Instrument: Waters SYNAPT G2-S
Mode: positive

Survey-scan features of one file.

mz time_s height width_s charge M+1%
502.327 196 2.5e3 36 - -
506.359 196 1.7e3 42 1 47
184.074 200 3.0e4 54 1 7
502.291 200 1.4e4 42 1 27
362.276 200 2.8e3 34 - -
209.154 200 2.1e3 205 - -
496.338 205 4.8e5 34 1 24
480.276 205 6.6e4 110 1 28
534.293 205 4.5e4 34 1 26
518.320 205 2.3e4 34 1 27
478.327 205 9.2e3 34 1 29
104.107 205 6.1e3 41 - -
510.353 205 3.7e3 42 1 37
337.273 205 2.8e3 42 1 18
563.325 205 2.6e3 37 1 38
528.305 205 2.2e3 37 - -
125.000 205 1.7e3 49 - -
494.322 208 1.4e4 37 1 32
500.282 208 3.7e3 37 - -
497.303 208 2.9e3 33 - -
226.180 208 2.8e3 139 - -
532.279 208 1.8e3 42 - -
482.322 212 6.0e3 37 1 27
478.291 212 2.6e3 58 1 45
482.359 212 1.8e3 34 - -
504.306 212 1.6e3 33 - -
625.516 217 1.9e3 54 1 65
627.532 220 7.2e3 36 1 49
480.307 220 5.2e3 41 1 33
268.103 229 5.1e4 24 1 12
136.062 229 4.3e4 24 1 7
454.291 229 9.9e3 37 1 21
333.334 229 7.8e3 294 1 15
482.272 229 3.4e3 12 - -
436.281 229 2.8e3 32 - -
599.500 229 2.5e3 49 1 39
313.273 229 2.3e3 57 1 26
186.112 229 1.8e3 20 - -
492.247 229 1.7e3 32 - -
114.067 234 5.1e3 25 - -
142.086 234 4.0e3 25 - -
220.133 234 1.7e3 29 - -
302.196 237 5.8e3 24 1 21
267.058 237 3.8e3 20 - -
113.035 237 2.5e3 25 - -
601.515 237 1.7e3 32 - -
594.213 241 2.4e3 29 1 33
283.032 241 2.3e3 20 - -
305.014 241 1.7e3 29 - -
186.113 246 1.8e3 20 - -
254.117 249 3.0e3 29 - -
560.261 249 2.5e3 69 1 33
458.471 249 1.7e3 258 - -
429.239 249 1.6e3 41 - -
462.266 254 1.0e5 83 1 27
516.297 254 3.6e4 86 1 30
332.331 254 3.0e4 290 - -
533.324 254 2.5e4 36 1 28
554.253 254 2.4e4 98 1 28
304.299 254 1.6e4 294 1 26
337.252 254 1.6e4 49 1 25
592.208 254 1.3e4 119 1 28
576.235 254 1.0e4 86 1 30
538.278 254 9.5e3 86 1 31
319.241 254 7.6e3 57 1 26
227.143 254 2.2e3 107 1 23
498.287 258 3.4e4 95 1 29
209.132 258 5.6e3 102 - -
210.135 258 1.7e3 20 - -
688.197 262 2.0e3 160 - -
119.036 266 1.7e4 33 1 5
652.334 266 8.4e3 20 1 37
802.245 266 2.6e3 108 - -
137.095 266 1.8e3 25 - -
137.046 269 6.6e5 29 1 5
110.035 269 1.5e4 33 1 5
120.020 269 2.3e3 29 - -
799.245 274 7.9e3 115 1 78
160.076 278 1.1e4 21 1 11
311.039 278 3.5e3 33 1 18
159.028 278 3.5e3 33 - -
171.149 278 3.5e3 57 1 15
188.176 278 3.3e3 57 - -
180.033 283 5.3e3 28 - -
175.002 283 4.9e3 33 - -
240.102 286 1.4e5 20 1 15
260.185 286 7.4e3 42 1 20
596.298 286 2.0e3 61 - -
355.263 298 4.8e3 20 - -
446.052 298 3.6e3 20 - -
338.050 298 2.8e3 20 - -
340.046 298 2.5e3 20 - -
448.049 298 2.4e3 15 - -
373.272 298 1.8e3 25 1 23
758.218 303 2.2e4 163 1 77
832.237 303 1.5e4 74 1 83
377.145 303 3.8e3 28 1 20
444.055 303 3.2e3 20 - -
499.054 303 2.6e3 20 - -
341.017 303 2.1e3 69 1 32
208.169 315 9.2e3 278 1 21
415.035 315 2.1e3 180 - -
234.963 319 2.3e3 24 - -
316.211 319 1.7e3 25 1 22
175.002 319 1.7e3 37 - -
240.232 323 2.3e3 49 - -
197.007 323 1.8e3 20 - -
360.362 326 5.1e3 307 - -
284.331 326 2.6e3 73 - -
138.055 331 2.8e3 20 - -
439.341 335 2.1e3 25 1 27
514.533 335 1.6e3 270 - -
217.105 339 2.7e3 73 - -
246.170 343 3.4e4 24 1 13
187.097 343 3.3e3 28 - -
316.103 348 5.3e3 20 - -
354.059 348 2.8e3 20 - -
338.085 348 2.6e3 20 1 12
721.503 348 2.6e3 52 - -
210.055 348 2.3e3 20 - -
304.212 348 1.9e3 28 - -
355.263 351 5.3e3 37 1 32
802.243 351 2.4e3 69 - -
373.273 351 1.9e3 28 - -
124.024 351 1.6e3 52 - -
799.245 355 7.1e3 72 1 73
230.248 355 2.4e3 82 - -
302.195 360 2.4e3 28 - -
290.159 363 3.6e4 20 1 14
361.273 363 3.1e4 17 1 24
570.281 363 8.6e3 21 1 34
659.257 363 7.8e3 21 1 35
546.281 363 6.8e3 21 1 26
621.301 363 5.4e3 21 1 25
385.273 363 5.3e3 17 1 30
643.283 363 4.3e3 21 1 34
169.134 363 2.9e3 85 1 17
269.226 363 2.5e3 21 - -
697.212 363 2.1e3 17 - -
608.239 363 2.1e3 17 - -
584.236 363 1.7e3 21 - -
681.238 363 1.7e3 17 - -
363.292 363 1.6e3 21 - -
603.291 368 7.7e3 25 1 29
801.244 368 4.9e3 72 - -
251.133 368 4.4e3 17 - -
118.087 368 3.3e3 85 - -
295.122 368 3.3e3 17 - -
337.273 368 1.9e3 44 1 29
281.106 371 1.7e4 17 1 17
237.117 371 1.0e4 17 1 12
171.149 371 6.1e3 49 - -
188.176 371 5.6e3 49 - -
526.312 371 4.7e3 17 - -
100.076 371 2.6e3 49 - -
178.043 371 2.0e3 17 - -
137.046 376 9.9e5 20 1 5
583.322 376 2.8e4 15 1 30
291.069 376 2.8e4 24 1 14
269.087 376 2.6e4 20 1 12
119.036 376 2.0e4 20 1 6
110.035 376 2.0e4 20 1 6
341.304 376 1.4e4 15 1 18
537.166 376 8.2e3 20 1 26
565.311 376 6.4e3 20 1 32
575.122 376 4.4e3 28 - -
639.287 376 4.4e3 15 1 27
623.314 376 3.0e3 60 1 16
601.333 376 2.7e3 15 1 16
327.140 376 2.6e3 20 - -
339.289 376 2.6e3 57 - -
120.020 376 2.1e3 24 - -
596.352 376 2.0e3 15 - -
559.148 380 1.1e4 24 1 21
159.028 380 1.1e4 28 1 7
581.307 380 4.0e3 15 1 39
304.132 380 1.7e3 20 - -
232.154 383 7.3e4 20 1 11
305.160 383 1.2e4 15 1 20
173.081 383 8.1e3 20 - -
555.291 383 5.9e3 37 1 27
313.273 383 4.2e3 44 - -
329.025 383 2.8e3 32 1 20
537.279 383 1.8e3 45 - -
134.118 383 1.8e3 98 - -
288.181 383 1.6e3 15 - -
307.043 388 1.1e5 28 1 11
175.002 388 4.8e3 32 - -
577.279 388 4.4e3 20 1 34
344.999 388 3.6e3 32 - -
149.060 388 2.0e3 20 - -
120.081 392 1.3e5 17 1 8
382.179 392 5.2e4 28 1 21
103.055 392 1.8e4 17 - -
185.098 392 1.0e4 35 1 11
118.066 392 9.6e3 28 - -
166.086 392 8.7e3 17 1 11
119.070 392 1.7e3 25 - -
338.189 396 2.4e4 33 1 20
158.118 400 7.6e5 20 1 7
645.330 400 1.5e4 25 1 33
623.347 400 7.5e3 17 1 31
132.102 400 3.1e3 32 1 13
282.090 400 3.0e3 17 - -
625.359 400 2.9e3 20 1 17
547.355 400 2.3e3 17 - -
683.288 400 2.3e3 25 1 24
613.281 400 1.6e3 12 - -
188.071 405 3.5e4 15 1 13
146.060 405 1.9e4 15 1 9
420.134 405 1.0e4 24 1 21
144.081 405 7.1e3 15 1 13
621.332 405 6.4e3 28 1 34
170.060 405 3.1e3 20 - -
597.331 405 3.1e3 32 1 41
761.219 405 2.8e3 24 - -
404.160 405 2.8e3 28 - -
196.073 405 2.4e3 25 - -
159.092 405 2.1e3 15 - -
180.100 405 1.8e3 15 - -
170.082 408 9.0e3 12 - -
281.009 408 2.6e3 17 - -
255.091 412 7.4e4 15 1 13
211.102 412 1.6e4 15 - -
293.046 412 1.1e4 12 1 13
301.144 412 4.1e3 12 - -
230.070 412 3.6e3 16 - -
126.092 412 3.3e3 15 - -
208.014 412 2.9e3 12 - -
205.978 412 2.3e3 12 - -
152.028 412 2.1e3 12 - -
276.181 412 1.8e3 16 - -
323.125 412 1.7e3 20 - -
244.079 416 9.7e3 16 - -
260.052 416 6.8e3 13 - -
138.055 416 5.3e3 16 - -
214.092 416 1.7e3 16 - -
104.107 425 1.5e5 28 1 7
144.102 425 5.5e4 16 1 7
182.058 425 4.1e3 16 1 21
273.121 433 5.3e3 20 1 15
235.165 433 3.3e3 16 - -
218.139 433 2.9e3 20 1 20
118.087 436 5.4e5 31 1 5
156.042 436 4.1e4 23 1 6
140.069 436 2.2e4 20 1 7
152.057 436 2.1e4 16 - -
257.147 436 1.4e4 20 1 12
153.041 436 7.2e3 20 - -
220.118 436 4.6e3 12 - -
322.054 436 4.0e3 15 - -
112.053 436 4.0e3 23 - -
216.054 436 3.2e3 20 - -
135.030 436 2.6e3 16 - -
202.107 436 2.2e3 16 - -
136.014 436 1.9e3 16 - -
110.035 436 1.7e3 16 - -
133.032 444 2.5e3 20 - -
228.952 444 1.9e3 28 - -
208.169 456 5.7e3 69 1 20
799.245 456 4.7e3 36 - -
195.036 456 3.1e3 16 - -
158.118 456 2.5e3 41 1 14
238.093 456 1.8e3 25 1 17
800.245 461 4.1e3 41 1 76
282.067 461 3.0e3 20 - -
178.144 461 2.4e3 28 - -
200.122 464 1.3e4 16 1 14
230.186 464 1.1e4 16 1 13
229.154 464 6.1e3 52 1 14
141.048 464 6.0e3 20 - -
276.180 464 5.2e3 15 - -
244.111 464 3.2e3 16 - -
284.331 464 1.6e3 45 - -
137.071 468 4.7e3 23 - -
348.930 468 3.0e3 36 - -
185.960 468 2.8e3 40 - -
281.106 472 5.2e3 16 1 14
201.933 472 4.0e3 36 - -
237.117 472 3.3e3 16 - -
364.903 472 2.9e3 32 - -
138.055 476 1.1e5 21 1 8
120.102 476 8.9e4 16 1 6
102.092 476 3.2e4 16 - -
134.118 476 2.9e3 37 - -
119.118 476 2.0e3 16 - -
262.165 481 7.7e4 21 1 12
122.072 481 1.7e4 17 1 5
144.048 481 1.6e4 17 - -
382.161 481 9.9e3 17 1 23
338.172 481 7.2e3 17 - -
265.111 481 6.2e3 17 - -
174.113 481 2.4e3 21 - -
212.103 481 2.2e3 20 - -
435.983 481 2.1e3 43 - -
204.123 484 1.4e5 17 1 10
145.050 484 1.7e4 17 1 6
160.097 484 6.7e3 20 - -
281.049 484 2.8e3 32 - -
124.025 484 2.1e3 71 1 16
233.063 484 2.1e3 25 - -
795.056 484 1.8e3 20 1 19
686.010 484 1.7e3 32 1 29
136.076 489 1.3e4 15 - -
119.049 489 9.1e3 15 - -
123.044 489 7.9e3 15 - -
165.055 489 7.2e3 15 1 10
539.019 489 6.5e3 20 1 24
523.045 489 5.1e3 25 - -
182.081 489 4.9e3 15 - -
811.027 489 3.9e3 24 1 27
148.004 489 3.6e3 28 - -
288.992 489 2.9e3 28 - -
273.018 489 2.7e3 28 - -
664.031 489 1.7e3 24 1 51
126.022 492 1.0e5 25 1 3
108.012 492 1.6e4 28 1 3
773.073 492 1.5e4 24 1 21
414.001 492 1.2e4 25 - -
251.036 492 9.9e3 20 1 7
376.050 492 9.5e3 20 - -
501.063 492 8.5e3 20 1 15
288.984 492 7.7e3 25 - -
398.029 492 7.3e3 28 1 15
789.045 492 6.3e3 20 1 25
626.078 492 5.5e3 17 - -
163.969 492 4.8e3 37 - -
163.978 492 4.6e3 32 - -
751.091 492 3.3e3 20 - -
188.128 492 2.9e3 17 - -
273.005 492 2.9e3 25 - -
401.248 492 2.5e3 17 - -
415.998 492 2.4e3 15 - -
189.018 492 1.8e3 25 - -
188.176 492 1.6e3 33 - -
220.117 492 1.6e3 40 - -
148.097 496 4.2e3 20 - -
200.128 496 2.1e3 15 - -
506.207 496 2.1e3 16 - -
171.149 496 1.7e3 48 - -
758.218 501 1.1e4 84 1 76
832.236 501 8.4e3 68 1 78
168.044 501 3.7e3 16 - -
344.031 501 3.3e3 16 - -
123.056 501 3.3e3 16 - -
205.068 501 2.7e3 24 - -
202.068 501 2.5e3 25 - -
186.076 501 2.3e3 16 - -
328.054 501 1.7e3 20 - -
130.087 504 4.6e3 16 - -
157.061 504 3.9e3 16 - -
111.056 504 3.0e3 16 - -
248.149 509 5.6e5 16 1 10
189.076 509 2.1e4 16 1 8
203.053 509 1.7e4 21 - -
110.072 509 8.7e3 16 - -
156.077 509 4.3e3 16 - -
103.039 509 3.4e3 16 - -
130.050 509 2.8e3 16 - -
180.077 509 2.7e3 25 - -
762.215 509 1.6e3 80 - -
348.169 512 2.0e3 16 - -
684.200 517 8.8e3 84 1 68
162.113 517 5.8e3 20 1 10
116.071 517 5.7e3 15 - -
219.026 517 5.5e3 15 - -
134.082 517 2.0e3 15 - -
218.138 517 1.6e3 15 - -
204.134 521 6.7e4 16 1 10
158.129 521 4.1e3 16 - -
782.141 524 1.7e3 12 1 46
268.051 529 2.4e5 17 1 9
186.106 529 2.1e5 17 1 8
230.096 529 1.2e5 17 1 11
164.988 529 3.7e4 17 - -
176.128 529 2.2e4 20 1 13
184.090 529 2.2e4 20 1 10
180.983 529 1.7e4 17 - -
457.167 529 1.2e4 17 1 23
224.061 529 1.2e4 17 - -
495.122 529 7.2e3 17 1 25
283.062 529 6.8e3 17 1 8
245.106 529 5.0e3 20 - -
166.985 529 3.9e3 17 - -
228.080 529 3.0e3 17 - -
252.077 529 1.8e3 17 - -
226.059 529 1.7e3 13 - -
201.117 529 1.6e3 17 - -
398.094 529 1.6e3 17 - -
176.875 532 2.2e5 28 1 1
497.138 532 4.9e4 13 1 21
127.033 532 3.5e4 20 1 5
306.007 532 2.6e4 17 - -
240.900 532 8.7e3 17 - -
246.934 532 8.6e3 17 - -
284.889 532 7.4e3 17 - -
208.978 532 7.3e3 17 - -
308.004 532 5.2e3 17 - -
209.038 532 4.3e3 17 - -
256.894 532 3.8e3 17 - -
